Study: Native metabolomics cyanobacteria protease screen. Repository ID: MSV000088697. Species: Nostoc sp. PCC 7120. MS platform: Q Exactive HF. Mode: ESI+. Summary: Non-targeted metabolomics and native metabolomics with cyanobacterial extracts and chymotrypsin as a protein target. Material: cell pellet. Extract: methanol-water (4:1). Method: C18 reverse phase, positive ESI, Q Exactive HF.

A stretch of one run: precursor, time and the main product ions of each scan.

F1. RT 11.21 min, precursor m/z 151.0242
**HIGH (above 33% of base peak)** 81.070, 95.086, 100.025, 109.065, 128.019, 151.024
**MID (8-33%)** 95.050, 105.034, 105.070, 112.040, 123.117

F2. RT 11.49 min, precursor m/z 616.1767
**HIGH (above 33% of base peak)** 498.150, 557.163, 616.175
**MID (8-33%)** 222.877
**LOW (below 8%)** 51.933, 73.981, 166.839, 263.310

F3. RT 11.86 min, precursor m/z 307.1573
**HIGH (above 33% of base peak)** 213.006, 214.986, 229.001
**MID (8-33%)** 197.012, 198.991, 210.991, 219.939, 219.960, 225.043, 232.996, 239.058, 241.039, 247.013, 255.053, 257.032, 303.326
**LOW (below 8%)** 51.907, 95.086, 182.793, 276.812, 289.107

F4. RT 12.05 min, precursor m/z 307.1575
**HIGH (above 33% of base peak)** 197.012, 213.006, 214.986, 229.001
**MID (8-33%)** 198.991, 225.043, 232.996, 239.058, 241.038, 247.011, 255.052, 257.033, 303.319, 307.157
**LOW (below 8%)** 50.959, 84.097, 102.132, 164.987, 210.991, 230.981, 248.991, 275.044

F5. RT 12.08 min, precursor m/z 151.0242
**HIGH (above 33% of base peak)** 81.070, 95.086, 118.035, 128.019, 151.024
**MID (8-33%)** 73.047, 109.065

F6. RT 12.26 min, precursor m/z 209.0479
**HIGH (above 33% of base peak)** 57.071, 64.955, 69.070, 93.014, 114.145, 121.101, 203.939, 209.048

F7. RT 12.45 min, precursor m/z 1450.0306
**HIGH (above 33% of base peak)** 723.502, 749.518
**MID (8-33%)** 467.262, 495.293, 497.309

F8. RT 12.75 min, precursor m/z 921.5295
**HIGH (above 33% of base peak)** 625.221
**MID (8-33%)** 483.220, 519.191, 537.204, 549.204, 565.198, 593.195, 643.229
**LOW (below 8%)** 86.030, 583.217, 625.331

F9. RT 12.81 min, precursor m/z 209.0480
**HIGH (above 33% of base peak)** 121.040, 179.086, 191.181, 194.109, 203.938, 209.049
**MID (8-33%)** 52.004

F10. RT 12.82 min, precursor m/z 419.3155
**HIGH (above 33% of base peak)** 57.071, 71.086, 85.102, 149.023

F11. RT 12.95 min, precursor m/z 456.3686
**HIGH (above 33% of base peak)** 171.014, 197.066
**MID (8-33%)** 153.003, 155.019
**LOW (below 8%)** 54.006, 59.899, 68.998, 134.973, 365.096

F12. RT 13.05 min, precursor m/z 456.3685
**HIGH (above 33% of base peak)** 171.014
**MID (8-33%)** 153.004, 155.019, 197.066
**LOW (below 8%)** 93.097, 179.124, 229.139

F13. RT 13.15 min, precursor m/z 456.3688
**HIGH (above 33% of base peak)** 171.014, 197.067
**MID (8-33%)** 153.004, 155.019, 303.334
**LOW (below 8%)** 54.032, 54.069, 148.902, 154.823, 207.936, 380.839, 433.353

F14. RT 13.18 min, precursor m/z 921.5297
**HIGH (above 33% of base peak)** 625.220
**MID (8-33%)** 519.194, 537.201, 549.203, 565.200, 575.179, 583.207, 593.191, 642.222, 643.228
**LOW (below 8%)** 136.843, 188.783, 483.216, 493.180, 642.355

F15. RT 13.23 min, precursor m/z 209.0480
**HIGH (above 33% of base peak)** 95.897, 209.047

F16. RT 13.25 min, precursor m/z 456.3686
**HIGH (above 33% of base peak)** 171.014
**MID (8-33%)** 153.004, 155.019, 197.066, 303.315
**LOW (below 8%)** 52.005, 156.115, 303.350, 433.350

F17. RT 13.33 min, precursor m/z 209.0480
**HIGH (above 33% of base peak)** 83.903, 209.048

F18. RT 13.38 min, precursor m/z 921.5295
**HIGH (above 33% of base peak)** 625.221
**MID (8-33%)** 519.192, 537.201, 549.204, 565.200, 575.181, 593.197, 643.227
**LOW (below 8%)** 68.038, 69.897, 245.904, 307.299, 483.212, 493.178, 509.171, 534.179, 551.322, 555.210, 583.210, 625.116, 642.235

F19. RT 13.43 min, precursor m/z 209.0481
**HIGH (above 33% of base peak)** 190.189, 207.037, 209.047

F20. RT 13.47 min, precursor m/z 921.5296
**HIGH (above 33% of base peak)** 565.199, 625.221
**MID (8-33%)** 216.994, 303.322, 519.195, 537.207, 549.207, 575.187, 583.208, 593.191, 642.225, 643.231
**LOW (below 8%)** 82.973, 84.960, 147.171, 547.378, 555.210, 625.113

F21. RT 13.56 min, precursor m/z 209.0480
**HIGH (above 33% of base peak)** 209.011, 209.048, 209.095, 209.134, 209.154

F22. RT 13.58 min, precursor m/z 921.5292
**HIGH (above 33% of base peak)** 593.197, 625.221
**MID (8-33%)** 303.322, 483.213, 519.195, 537.201, 549.205, 565.201, 642.225, 643.236
**LOW (below 8%)** 69.071, 76.958, 123.918, 520.166, 555.200, 575.184, 583.210

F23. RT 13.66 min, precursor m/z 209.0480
**HIGH (above 33% of base peak)** 69.898, 209.047

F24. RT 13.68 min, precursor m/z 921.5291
**HIGH (above 33% of base peak)** 625.221
**MID (8-33%)** 303.332, 519.194, 537.201, 549.203, 565.201, 583.208, 593.195, 643.233
**LOW (below 8%)** 80.039, 93.936, 174.021, 233.732, 270.949, 483.217, 493.185, 575.179, 625.112

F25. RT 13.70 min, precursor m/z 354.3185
**HIGH (above 33% of base peak)** 61.011, 75.027, 77.006, 79.022, 93.037, 95.016, 117.073, 131.089
**MID (8-33%)** 57.071, 62.991, 71.086, 91.058, 97.102, 107.053, 121.069, 135.084, 145.105, 147.084, 149.099, 313.290, 331.303
**LOW (below 8%)** 69.071

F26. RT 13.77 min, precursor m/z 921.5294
**HIGH (above 33% of base peak)** 625.222
**MID (8-33%)** 219.983, 513.229, 519.197, 537.205, 549.202, 555.219, 565.199, 583.206, 593.193, 643.230
**LOW (below 8%)** 69.070, 177.978, 180.010, 303.311, 483.212, 493.175, 520.166, 575.182, 625.117

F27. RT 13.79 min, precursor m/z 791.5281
**HIGH (above 33% of base peak)** 791.527
**MID (8-33%)** 74.097, 217.102, 217.129, 303.323, 495.291, 509.272
**LOW (below 8%)** 61.029, 304.815, 449.129, 521.311, 645.228

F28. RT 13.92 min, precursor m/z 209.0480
**HIGH (above 33% of base peak)** 50.015, 139.856, 209.048

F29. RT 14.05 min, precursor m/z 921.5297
**HIGH (above 33% of base peak)** 625.221
**MID (8-33%)** 483.219, 519.193, 537.202, 549.203, 565.198, 583.208, 593.194, 643.230
**LOW (below 8%)** 91.064, 206.170, 222.897, 222.919, 493.176, 509.177, 520.165, 555.218, 575.187, 642.223, 643.127, 864.003, 916.777

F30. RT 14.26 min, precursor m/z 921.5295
**HIGH (above 33% of base peak)** 625.221
**MID (8-33%)** 303.325, 519.195, 537.206, 549.207, 565.202, 575.187, 583.209, 593.193, 643.232
**LOW (below 8%)** 69.071, 483.218, 493.179, 520.171, 555.214, 582.337, 642.224

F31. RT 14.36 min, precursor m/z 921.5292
**HIGH (above 33% of base peak)** 625.221
**MID (8-33%)** 219.982, 483.219, 519.196, 537.205, 549.206, 565.201, 593.197, 642.220, 643.232
**LOW (below 8%)** 188.146, 219.961, 304.997, 493.181, 509.171, 513.228, 534.171, 547.586, 555.203, 575.185, 583.211, 838.625

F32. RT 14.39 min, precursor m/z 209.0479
**HIGH (above 33% of base peak)** 121.100, 122.889, 209.048

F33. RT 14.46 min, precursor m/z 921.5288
**HIGH (above 33% of base peak)** 625.220
**MID (8-33%)** 216.942, 519.193, 537.205, 549.204, 565.199, 575.179, 583.206, 593.197, 643.228
**LOW (below 8%)** 69.070, 87.036, 177.932, 273.167, 303.336, 483.215, 520.167, 555.211, 642.217

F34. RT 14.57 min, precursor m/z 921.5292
**HIGH (above 33% of base peak)** 625.221
**MID (8-33%)** 483.217, 519.196, 537.204, 549.205, 555.218, 565.195, 575.184, 583.208, 593.193, 643.232
**LOW (below 8%)** 69.070, 130.155, 221.097, 221.119, 334.953, 417.284, 493.178, 513.225, 520.166, 586.802, 642.225

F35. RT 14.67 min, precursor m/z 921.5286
**HIGH (above 33% of base peak)** 625.221
**MID (8-33%)** 303.328, 483.215, 519.192, 537.205, 549.208, 565.200, 583.209, 593.193, 643.228
**LOW (below 8%)** 69.070, 194.844, 275.134, 371.982, 493.183, 513.229, 520.163, 521.201, 555.216, 575.179, 642.212, 786.781

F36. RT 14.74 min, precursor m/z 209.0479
**HIGH (above 33% of base peak)** 72.875, 97.914, 209.046

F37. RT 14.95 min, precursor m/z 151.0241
**HIGH (above 33% of base peak)** 81.070, 95.086, 109.065, 128.020, 151.024

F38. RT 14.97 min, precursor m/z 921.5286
**HIGH (above 33% of base peak)** 565.199, 593.190, 625.220
**MID (8-33%)** 303.345, 483.217, 509.169, 519.194, 537.207, 549.204, 575.185, 583.209, 642.221, 643.228
**LOW (below 8%)** 214.854, 245.825, 303.308, 336.683, 350.020, 493.176, 520.160, 555.212, 728.238

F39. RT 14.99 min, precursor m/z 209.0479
**HIGH (above 33% of base peak)** 73.077, 134.062, 209.048

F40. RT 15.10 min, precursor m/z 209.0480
**HIGH (above 33% of base peak)** 95.085, 203.938, 209.048

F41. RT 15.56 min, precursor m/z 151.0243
**HIGH (above 33% of base peak)** 81.071, 100.025, 109.903, 115.935, 128.020, 146.030, 151.025
**MID (8-33%)** 113.090

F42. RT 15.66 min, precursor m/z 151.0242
**HIGH (above 33% of base peak)** 81.070, 117.966, 128.019, 146.029, 151.024
**MID (8-33%)** 65.995, 105.004, 105.070

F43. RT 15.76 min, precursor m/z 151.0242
**HIGH (above 33% of base peak)** 95.086, 123.081, 128.020, 151.025
**MID (8-33%)** 89.898, 100.025, 105.004, 109.065, 109.102, 109.903, 117.967, 140.984

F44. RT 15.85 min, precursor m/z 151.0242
**HIGH (above 33% of base peak)** 100.025, 117.967, 128.020, 151.025
**MID (8-33%)** 81.071, 81.946, 95.086, 105.070, 109.065, 109.903, 140.981

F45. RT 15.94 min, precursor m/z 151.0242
**HIGH (above 33% of base peak)** 81.070, 117.966, 128.019, 151.024
**MID (8-33%)** 81.946, 95.086, 109.066, 109.101, 116.966, 123.081, 146.031

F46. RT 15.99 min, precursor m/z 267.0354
**HIGH (above 33% of base peak)** 73.047, 91.058
**MID (8-33%)** 167.053, 217.070, 217.116, 227.021, 229.002, 240.947, 252.983, 265.020, 267.033

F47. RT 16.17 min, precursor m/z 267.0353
**HIGH (above 33% of base peak)** 73.047, 91.058, 229.001
**MID (8-33%)** 227.021, 247.012, 252.983, 265.019, 267.035
**LOW (below 8%)** 211.028, 223.026, 225.043, 240.948, 250.970, 251.005

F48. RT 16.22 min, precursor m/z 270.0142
**HIGH (above 33% of base peak)** 50.388, 54.274, 64.249, 67.279, 88.527, 108.865, 164.101

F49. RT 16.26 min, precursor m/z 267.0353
**HIGH (above 33% of base peak)** 73.047, 91.058, 229.001
**MID (8-33%)** 227.022, 251.002, 252.983, 265.020, 267.036
**LOW (below 8%)** 192.983, 211.028, 225.044, 240.947, 247.013, 250.976

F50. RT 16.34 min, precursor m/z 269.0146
**HIGH (above 33% of base peak)** 62.982, 73.048, 91.058, 156.948, 230.997, 266.997
**MID (8-33%)** 227.039, 228.998

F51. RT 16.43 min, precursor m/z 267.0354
**HIGH (above 33% of base peak)** 73.047, 91.058, 229.002
**MID (8-33%)** 211.027, 227.023, 252.983, 265.020, 267.035
**LOW (below 8%)** 61.011, 75.027, 223.028, 225.043, 240.946, 247.012, 250.975, 251.005

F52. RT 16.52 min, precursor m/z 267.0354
**HIGH (above 33% of base peak)** 73.047, 91.058, 229.001
**MID (8-33%)** 227.022, 251.005, 252.983, 265.019, 267.035
**LOW (below 8%)** 59.032, 211.028, 225.044, 240.947, 247.012, 248.990, 254.963

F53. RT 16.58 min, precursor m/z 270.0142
**HIGH (above 33% of base peak)** 73.047, 138.842, 158.906, 224.277

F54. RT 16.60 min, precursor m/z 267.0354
**HIGH (above 33% of base peak)** 73.047, 91.058, 229.001
**MID (8-33%)** 227.023, 251.004, 252.983, 265.019, 267.035
**LOW (below 8%)** 61.011, 75.027, 211.027, 225.044, 240.947, 247.012, 248.989

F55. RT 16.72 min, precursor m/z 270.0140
**HIGH (above 33% of base peak)** 214.921

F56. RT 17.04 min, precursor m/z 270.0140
**HIGH (above 33% of base peak)** 265.312

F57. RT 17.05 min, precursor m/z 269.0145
**HIGH (above 33% of base peak)** 73.047, 91.057, 221.026, 230.997, 266.997
**MID (8-33%)** 97.992, 147.903, 254.959

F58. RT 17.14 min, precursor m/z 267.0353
**HIGH (above 33% of base peak)** 73.047, 91.058, 229.002
**MID (8-33%)** 227.022, 251.004, 252.982, 265.020, 267.035
**LOW (below 8%)** 74.092, 82.938, 147.819, 236.992, 240.946, 247.013, 250.965

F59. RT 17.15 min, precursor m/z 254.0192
**HIGH (above 33% of base peak)** 73.047, 91.058, 230.002, 252.005
**MID (8-33%)** 74.047, 92.057, 224.285, 226.043, 229.001

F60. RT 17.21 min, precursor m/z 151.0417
**HIGH (above 33% of base peak)** 73.047, 81.070, 93.055, 95.086, 109.065, 109.102, 151.042
**MID (8-33%)** 69.070, 75.045, 97.057

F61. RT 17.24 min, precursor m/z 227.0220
**HIGH (above 33% of base peak)** 53.351, 71.868, 88.472, 88.518, 92.728, 97.102, 98.039, 100.783, 221.376, 223.426

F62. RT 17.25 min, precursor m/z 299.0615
**HIGH (above 33% of base peak)** 285.028
**MID (8-33%)** 73.048, 91.058, 163.818, 211.257, 268.998

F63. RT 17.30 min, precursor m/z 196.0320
**HIGH (above 33% of base peak)** 105.104, 139.094, 196.032
